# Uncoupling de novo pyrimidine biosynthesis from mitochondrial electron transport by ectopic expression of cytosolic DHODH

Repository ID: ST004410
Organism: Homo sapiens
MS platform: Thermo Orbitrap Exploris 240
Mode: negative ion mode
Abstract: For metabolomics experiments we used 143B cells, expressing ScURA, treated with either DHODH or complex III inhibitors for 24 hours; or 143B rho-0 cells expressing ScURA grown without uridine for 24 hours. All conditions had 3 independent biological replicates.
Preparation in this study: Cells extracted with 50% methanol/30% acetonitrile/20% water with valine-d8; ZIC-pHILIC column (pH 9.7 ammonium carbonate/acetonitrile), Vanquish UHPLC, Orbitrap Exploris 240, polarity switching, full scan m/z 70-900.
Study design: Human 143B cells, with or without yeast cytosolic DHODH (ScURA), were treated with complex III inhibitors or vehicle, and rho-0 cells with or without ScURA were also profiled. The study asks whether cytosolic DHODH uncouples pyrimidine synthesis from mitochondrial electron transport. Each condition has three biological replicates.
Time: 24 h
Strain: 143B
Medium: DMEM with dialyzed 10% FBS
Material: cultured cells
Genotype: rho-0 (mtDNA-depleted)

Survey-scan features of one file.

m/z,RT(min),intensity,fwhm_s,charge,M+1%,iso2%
98.967,0.37,3.1e5,8,-,-,-
310.877,0.39,1.7e5,16,-,-,-
169.098,0.42,2.1e5,18,-,-,-
91.022,0.44,7.4e5,31,-,-,-
140.978,0.44,1.9e5,40,-,-,-
96.009,0.44,1.7e5,12,-,-,-
268.924,0.44,1.5e5,7,-,-,-
74.025,0.44,1.3e5,6,-,-,-
115.004,0.45,2.7e5,9,-,-,-
60.981,0.45,2.0e5,27,-,-,-
60.999,0.48,5.4e5,5,-,-,-
80.965,0.48,3.6e5,10,-,-,-
311.169,0.48,1.7e5,10,-,-,-
226.863,0.51,5.5e5,33,-,-,-
143.071,0.51,1.8e5,13,-,-,-
60.986,0.53,6.4e5,8,-,-,-
80.012,0.53,2.0e5,21,-,-,-
87.009,0.53,1.8e5,12,-,-,-
61.010,0.53,1.5e5,10,-,-,-
334.896,0.56,2.8e5,22,-,-,-
60.999,0.61,7.6e5,8,-,-,-
115.076,0.63,2.3e5,7,-,-,-
253.217,0.64,2.8e5,9,-,-,-
257.240,0.64,1.9e5,11,-,-,-
167.058,0.64,1.9e5,13,-,-,-
238.128,0.66,4.0e5,17,-,-,-
312.011,0.66,3.6e5,21,-,-,-
294.904,0.66,1.3e5,7,-,-,-
206.047,0.67,4.3e5,24,-,-,-
165.041,0.67,1.6e5,11,-,-,-
89.043,0.69,1.9e5,6,-,-,-
290.029,0.72,2.3e5,25,-,-,-
101.024,0.74,2.0e5,27,-,-,-
185.118,0.74,1.9e5,20,-,-,-
185.155,0.74,1.4e5,11,-,-,-
84.009,0.75,2.3e5,35,-,-,-
241.217,0.75,2.0e5,9,-,-,-
204.913,0.75,1.7e5,9,-,-,-
96.009,0.77,2.0e5,11,-,-,-
377.982,0.79,1.6e5,13,-,-,-
162.960,0.80,4.3e5,40,-,-,-
87.009,0.80,1.6e5,12,-,-,-
71.014,0.83,1.4e5,13,-,-,-
89.043,0.86,1.5e5,12,-,-,-
128.997,0.90,1.9e5,9,-,-,-
206.950,0.91,2.1e5,17,-,-,-
80.012,0.93,1.4e5,17,-,-,-
311.169,0.94,1.5e5,6,-,-,-
167.058,0.94,1.5e5,9,-,-,-
116.929,0.96,1.8e5,14,-,-,-
281.249,0.96,1.6e5,6,-,-,-
117.019,0.97,2.7e5,45,-,-,-
226.865,1.01,4.0e5,14,-,-,-
178.903,1.01,1.9e5,10,-,-,-
102.056,1.04,1.6e5,14,-,-,-
819.519,1.07,8.1e5,6,1,59,-
61.000,1.07,6.1e5,10,-,-,-
834.527,1.07,5.4e5,7,1,51,-
719.486,1.07,2.6e5,5,-,-,-
836.543,1.07,2.5e5,16,-,-,-
883.534,1.08,1.3e6,7,1,54,-
764.526,1.08,8.4e5,14,1,53,-
747.518,1.08,8.1e5,5,-,-,-
885.550,1.08,6.6e5,7,1,65,-
786.529,1.08,3.8e5,10,-,-,-
758.499,1.08,2.0e5,5,-,-,-
745.502,1.08,2.0e5,6,-,-,-
655.421,1.10,9.4e5,7,1,62,-
387.155,1.10,7.0e5,4,-,-,-
91.022,1.10,7.0e5,24,-,-,-
485.282,1.10,6.7e5,6,-,-,-
767.526,1.10,6.0e5,11,-,-,-
535.283,1.10,4.7e5,5,-,-,-
865.501,1.10,4.5e5,7,1,48,-
892.570,1.10,3.8e5,7,-,-,-
833.517,1.10,3.6e5,6,-,-,-
549.416,1.10,3.6e5,6,-,-,-
421.226,1.10,3.2e5,7,-,-,-
861.550,1.10,3.1e5,6,-,-,-
793.503,1.10,2.9e5,10,-,-,-
857.518,1.10,2.7e5,9,1,74,-
489.277,1.10,2.3e5,5,-,-,-
822.577,1.12,6.1e5,16,-,-,-
764.506,1.12,6.1e5,16,-,-,-
778.560,1.12,5.9e5,14,-,-,-
441.203,1.12,5.5e5,7,-,-,-
816.539,1.12,4.6e5,12,1,62,-
854.591,1.12,3.6e5,15,1,73,-
485.068,1.12,3.6e5,11,-,-,-
840.539,1.12,3.3e5,8,1,52,-
88.061,1.12,1.8e5,14,-,-,-
687.411,1.12,1.6e5,7,-,-,-
842.555,1.13,1.1e6,14,1,62,-
844.571,1.13,1.0e6,11,1,49,-
866.555,1.13,6.4e5,13,1,65,-
761.545,1.13,4.9e5,10,-,-,-
832.570,1.13,4.7e5,11,1,51,-
313.078,1.13,3.6e5,6,-,-,-
738.509,1.13,3.5e5,15,-,-,-
396.217,1.13,3.1e5,7,-,-,-
740.522,1.13,2.5e5,6,-,-,-
788.545,1.13,2.5e5,6,-,-,-
766.523,1.15,1.1e6,14,-,-,-
722.513,1.15,5.9e5,12,1,44,-
806.555,1.15,5.6e5,11,1,57,-
748.527,1.15,4.3e5,19,-,-,-
746.512,1.15,4.1e5,7,-,-,-
788.523,1.15,3.8e5,15,1,53,-
714.508,1.15,3.4e5,14,-,-,-
293.180,1.15,2.8e5,9,-,-,-
735.529,1.15,2.6e5,11,-,-,-
847.590,1.16,1.4e6,14,-,-,-
868.571,1.16,1.1e6,17,1,56,-
790.523,1.16,7.5e5,15,1,51,-
804.575,1.16,4.4e5,17,-,-,-
779.563,1.16,3.7e5,13,-,-,-
894.585,1.16,2.8e5,14,1,61,-
599.359,1.16,2.8e5,11,-,-,-
738.492,1.16,2.8e5,17,-,-,-
762.508,1.16,2.6e5,10,-,-,-
893.573,1.16,2.0e5,6,-,-,-
319.231,1.16,1.9e5,4,-,-,-
830.590,1.16,1.7e5,10,-,-,-
91.175,1.16,1.4e5,9,-,-,-
185.118,1.16,1.0e5,12,-,-,-
311.099,1.18,4.1e5,12,-,-,-
671.466,1.18,1.9e5,10,-,-,-
143.108,1.18,1.7e5,8,-,-,-
763.560,1.19,4.9e5,20,-,-,-
852.576,1.19,2.9e5,11,-,-,-
388.155,1.21,5.2e5,16,1,32,-
828.576,1.21,4.4e5,15,-,-,-
235.121,1.21,3.1e5,15,-,-,-
353.200,1.21,3.1e5,15,-,-,-
807.595,1.21,1.9e5,16,-,-,-
645.450,1.21,1.8e5,10,-,-,-
98.967,1.21,1.7e5,32,-,-,-
805.579,1.21,1.6e5,9,-,-,-
267.144,1.21,1.2e5,8,-,-,-
277.185,1.22,1.2e6,6,1,25,-
60.996,1.22,9.6e5,5,-,-,-
255.224,1.22,4.5e5,18,-,-,-
295.228,1.22,1.9e5,10,-,-,-
279.233,1.24,7.9e5,11,1,27,-
848.593,1.24,4.1e5,14,-,-,-
218.986,1.24,3.2e5,8,-,-,-
299.026,1.24,2.6e5,23,-,-,-
63.808,1.24,2.5e5,6,-,-,-
323.169,1.24,1.9e5,15,-,-,-
248.582,1.24,1.5e5,6,-,-,-
452.310,1.24,1.5e5,7,-,-,-
291.200,1.25,1.3e6,15,-,-,-
250.145,1.25,1.0e6,13,-,-,-
528.273,1.25,6.6e5,20,-,-,-
305.216,1.25,5.7e5,14,-,-,-
297.244,1.25,5.0e5,20,-,-,-
311.163,1.25,2.2e5,7,-,-,-
251.096,1.27,9.7e5,8,-,-,-
241.217,1.27,8.5e5,14,-,-,-
239.129,1.27,5.9e5,11,-,-,-
221.155,1.27,5.0e5,11,-,-,-
209.085,1.27,5.0e5,9,-,-,-
266.151,1.27,4.6e5,9,-,-,-
315.254,1.27,2.8e5,8,-,-,-
213.186,1.27,2.6e5,13,-,-,-
388.252,1.27,2.4e5,16,-,-,-
411.238,1.27,2.2e5,20,-,-,-
556.304,1.27,1.9e5,6,-,-,-
100.986,1.27,1.9e5,9,-,-,-
199.170,1.28,1.4e6,11,-,-,-
269.139,1.28,6.7e5,10,-,-,-
269.249,1.28,6.3e5,14,1,30,-
97.029,1.28,5.0e5,17,-,-,-
269.212,1.28,4.7e5,25,-,-,-
285.271,1.28,4.6e5,18,-,-,-
522.283,1.28,4.6e5,16,-,-,-
313.165,1.28,4.3e5,13,-,-,-
327.181,1.28,4.0e5,18,-,-,-
524.299,1.28,3.7e5,19,-,-,-
296.259,1.28,3.3e5,17,-,-,-
619.289,1.28,2.8e5,18,-,-,-
267.160,1.28,2.7e5,4,-,-,-
742.539,1.28,2.7e5,19,-,-,-
299.259,1.28,2.6e5,16,-,-,-
185.155,1.28,2.6e5,6,-,-,-
231.175,1.28,2.6e5,22,-,-,-
341.195,1.28,2.5e5,20,-,-,-
244.138,1.28,2.3e5,7,-,-,-
506.288,1.28,2.3e5,7,-,-,-
323.150,1.28,2.2e5,9,-,-,-
313.238,1.28,2.2e5,10,-,-,-
240.132,1.28,2.0e5,6,-,-,-
341.160,1.28,1.7e5,7,-,-,-
393.228,1.30,8.1e5,19,1,27,-
253.217,1.30,7.0e5,17,-,-,-
279.160,1.30,6.3e5,10,1,30,-
597.304,1.30,3.9e5,15,1,52,-
271.228,1.30,3.1e5,18,-,-,-
249.150,1.30,2.5e5,9,-,-,-
240.059,1.30,1.6e5,15,-,-,-
296.114,1.30,1.5e5,11,-,-,-
233.155,1.32,7.4e5,16,-,-,-
291.160,1.32,5.4e5,12,-,-,-
265.181,1.32,5.0e5,13,-,-,-
236.105,1.32,4.9e5,9,-,-,-
307.155,1.32,4.3e5,12,-,-,-
195.139,1.32,2.7e5,10,-,-,-
247.170,1.32,2.5e5,14,-,-,-
600.324,1.32,2.4e5,11,-,-,-
554.289,1.32,2.3e5,15,-,-,-
431.220,1.32,2.2e5,16,-,-,-
220.147,1.32,1.9e5,14,-,-,-
248.080,1.33,6.1e5,12,-,-,-
480.309,1.33,5.4e5,18,-,-,-
315.290,1.33,5.2e5,20,-,-,-
209.155,1.33,3.8e5,11,-,-,-
325.166,1.33,3.0e5,13,-,-,-
387.172,1.33,2.4e5,10,-,-,-
568.362,1.33,2.1e5,19,-,-,-
235.098,1.33,1.5e5,7,-,-,-
311.186,1.35,1.1e6,8,1,21,-
171.139,1.35,7.7e5,14,-,-,-
239.060,1.35,6.6e5,19,-,-,-
500.278,1.35,6.3e5,15,-,-,-
451.306,1.35,4.6e5,18,-,-,-
168.989,1.35,3.6e5,9,-,-,-
552.273,1.35,3.1e5,15,-,-,-
275.165,1.35,2.9e5,11,-,-,-
524.278,1.35,2.5e5,15,-,-,-
251.165,1.35,2.0e5,9,-,-,-
526.294,1.35,1.9e5,15,-,-,-
314.270,1.35,1.6e5,9,-,-,-
599.320,1.36,7.0e5,17,-,-,-
253.145,1.36,6.1e5,11,-,-,-
223.028,1.36,4.0e5,9,-,-,-
542.346,1.36,3.5e5,17,-,-,-
571.288,1.36,3.2e5,10,-,-,-
464.314,1.36,3.1e5,14,-,-,-
458.239,1.36,3.0e5,18,-,-,-
311.150,1.36,2.6e5,14,-,-,-
528.309,1.36,2.5e5,8,-,-,-
119.050,1.36,2.4e5,12,-,-,-
213.149,1.36,2.3e5,9,-,-,-
373.044,1.36,1.6e5,18,-,-,-
525.281,1.36,1.5e5,4,-,-,-
427.233,1.36,1.4e5,9,-,-,-
582.341,1.38,1.0e6,20,1,38,-
478.293,1.38,7.1e5,15,-,-,-
421.142,1.38,4.1e5,11,-,-,-
223.134,1.38,3.0e5,15,-,-,-
452.278,1.38,3.0e5,15,-,-,-
211.134,1.38,2.8e5,8,-,-,-
215.129,1.38,2.2e5,7,-,-,-
295.155,1.38,2.2e5,12,-,-,-
175.076,1.38,2.0e5,18,-,-,-
386.168,1.39,1.0e6,16,-,-,-
60.986,1.39,7.5e5,9,-,-,-
185.075,1.39,5.5e5,8,-,-,-
60.999,1.39,4.6e5,8,-,-,-
436.283,1.39,4.4e5,19,-,-,-
312.254,1.39,3.7e5,14,-,-,-
205.087,1.39,2.9e5,18,-,-,-
429.155,1.39,2.7e5,15,-,-,-
409.222,1.39,2.2e5,6,-,-,-
163.062,1.41,1.0e6,14,-,-,-
289.102,1.41,7.2e5,9,-,-,-
771.338,1.41,4.0e5,9,1,43,-
409.235,1.41,3.3e5,21,-,-,-
501.281,1.41,2.4e5,11,-,-,-
85.030,1.43,8.0e5,19,-,-,-
205.160,1.43,5.9e5,20,-,-,-
557.329,1.43,4.8e5,16,-,-,-
251.129,1.43,2.2e5,12,-,-,-
481.312,1.43,2.2e5,7,-,-,-
494.325,1.43,1.8e5,11,-,-,-
401.160,1.43,1.6e5,10,-,-,-
294.244,1.43,1.4e5,8,-,-,-
610.335,1.43,1.2e5,5,-,-,-
339.181,1.44,1.4e6,9,1,21,-
115.040,1.44,7.5e5,26,-,-,-
226.864,1.44,4.5e5,34,-,-,-
221.118,1.44,3.4e5,9,-,-,-
479.297,1.44,2.5e5,18,-,-,-
166.040,1.44,2.1e5,7,-,-,-
115.004,1.44,2.0e5,26,-,-,-
167.038,1.44,1.8e5,6,-,-,-
118.993,1.44,1.2e5,7,-,-,-
143.108,1.46,4.5e5,11,-,-,-
212.075,1.46,3.1e5,12,-,-,-
219.103,1.46,3.0e5,12,-,-,-
185.118,1.46,2.8e5,12,-,-,-
329.160,1.46,2.1e5,9,-,-,-
402.176,1.46,2.0e5,13,-,-,-
243.179,1.47,8.2e5,7,-,-,-
243.171,1.47,7.3e5,6,-,-,-
225.080,1.47,4.2e5,6,-,-,-
178.067,1.47,4.0e5,9,-,-,-
199.134,1.47,2.9e5,7,-,-,-
127.040,1.47,2.4e5,21,-,-,-
237.113,1.47,2.2e5,13,-,-,-
223.097,1.47,1.9e5,11,-,-,-
201.113,1.47,1.8e5,7,-,-,-
257.139,1.47,1.6e5,10,-,-,-
206.163,1.47,1.4e5,8,-,-,-
360.238,1.49,2.3e5,6,-,-,-
129.092,1.49,2.1e5,9,-,-,-
328.249,1.49,2.1e5,11,-,-,-
228.160,1.50,1.1e6,6,1,17,-
153.092,1.50,2.3e5,11,-,-,-
225.113,1.50,1.9e5,7,-,-,-
237.134,1.50,1.5e5,5,-,-,-
554.309,1.50,1.5e5,8,-,-,-
281.160,1.50,1.2e5,7,-,-,-
209.013,1.52,3.1e5,8,-,-,-
383.207,1.52,3.1e5,5,-,-,-
261.128,1.52,2.3e5,5,-,-,-
105.038,1.53,6.9e5,7,-,-,-
229.156,1.53,5.9e5,4,-,-,-
89.043,1.53,4.4e5,10,-,-,-
215.092,1.53,2.9e5,6,-,-,-
197.082,1.53,1.9e5,7,-,-,-
241.108,1.53,1.3e5,7,-,-,-
241.145,1.53,1.1e5,5,-,-,-
309.171,1.55,1.2e6,4,-,-,-
267.081,1.55,6.5e5,3,-,-,-
183.103,1.55,3.9e5,6,-,-,-
157.087,1.55,3.6e5,5,-,-,-
187.098,1.55,3.3e5,7,-,-,-
185.082,1.55,3.2e5,9,-,-,-
173.118,1.55,2.9e5,13,-,-,-
211.098,1.55,2.7e5,5,-,-,-
199.097,1.55,2.6e5,19,-,-,-
319.095,1.55,2.5e5,6,-,-,-
169.087,1.55,2.3e5,7,-,-,-
143.071,1.55,2.2e5,33,-,-,-
227.092,1.55,2.1e5,11,-,-,-
257.103,1.55,1.3e5,7,-,-,-
215.129,1.55,1.3e5,7,-,-,-
188.093,1.56,9.8e5,4,-,-,-
131.071,1.56,3.7e5,7,-,-,-
173.082,1.56,3.5e5,6,-,-,-
115.076,1.56,3.4e5,6,-,-,-
171.066,1.56,2.6e5,11,-,-,-
170.082,1.56,2.6e5,4,-,-,-
201.077,1.56,2.3e5,7,-,-,-
305.101,1.56,2.3e5,10,-,-,-
187.061,1.56,2.2e5,8,-,-,-
213.077,1.56,1.9e5,7,-,-,-
116.929,1.56,1.8e5,18,-,-,-
135.045,1.56,1.2e5,7,-,-,-
86.000,1.58,2.1e5,13,-,-,-
178.903,1.60,2.5e5,6,-,-,-
74.991,1.60,1.1e5,7,-,-,-
174.957,1.61,4.8e5,9,-,-,-
87.045,1.61,2.9e5,7,-,-,-
87.009,1.61,2.2e5,41,-,-,-
242.103,1.61,1.2e5,9,-,-,-
437.213,1.63,3.8e5,7,-,-,-
102.056,1.63,2.5e5,7,-,-,-
162.960,1.63,2.1e5,12,-,-,-
353.048,1.63,1.9e5,20,-,-,-
257.240,1.63,1.7e5,13,-,-,-
128.035,1.63,1.6e5,9,-,-,-
121.029,1.64,5.1e5,14,-,-,-
281.099,1.64,4.3e5,6,-,-,-
88.040,1.64,2.0e5,5,-,-,-
255.237,1.64,2.0e5,13,-,-,-
184.070,1.64,1.8e5,7,-,-,-
346.113,1.64,1.7e5,7,-,-,-
185.118,1.64,1.7e5,7,-,-,-
166.994,1.64,1.4e5,9,-,-,-
114.020,1.66,1.5e5,11,-,-,-
240.085,1.67,2.5e5,8,-,-,-
183.066,1.69,1.1e6,14,-,-,-
312.011,1.72,2.6e5,38,-,-,-
170.997,1.72,2.5e5,21,-,-,-
60.999,1.74,5.0e5,7,-,-,-
167.058,1.74,1.8e5,32,-,-,-
78.959,1.74,1.5e5,13,-,-,-
93.035,1.75,3.2e5,9,-,-,-
91.022,1.77,1.2e6,36,-,-,-
60.986,1.77,6.0e5,7,-,-,-
101.024,1.77,3.3e5,17,-,-,-
159.066,1.77,2.0e5,12,-,-,-
237.134,1.77,1.3e5,11,-,-,-
325.184,1.78,1.5e5,10,-,-,-
75.009,1.81,8.8e5,9,-,-,-
206.047,1.81,3.3e5,35,-,-,-
169.098,1.83,4.7e5,21,-,-,-
178.903,1.83,1.7e5,8,-,-,-
290.029,1.84,2.7e5,15,-,-,-
162.960,1.84,2.6e5,7,-,-,-
281.161,1.84,1.1e5,12,-,-,-
241.217,1.86,2.2e5,16,-,-,-
146.966,1.86,1.4e5,4,-,-,-
166.994,1.86,1.1e5,8,-,-,-
114.020,1.88,1.3e5,6,-,-,-
188.939,1.89,2.3e5,9,-,-,-
228.932,1.91,4.0e5,34,-,-,-
100.986,1.94,3.0e5,38,-,-,-
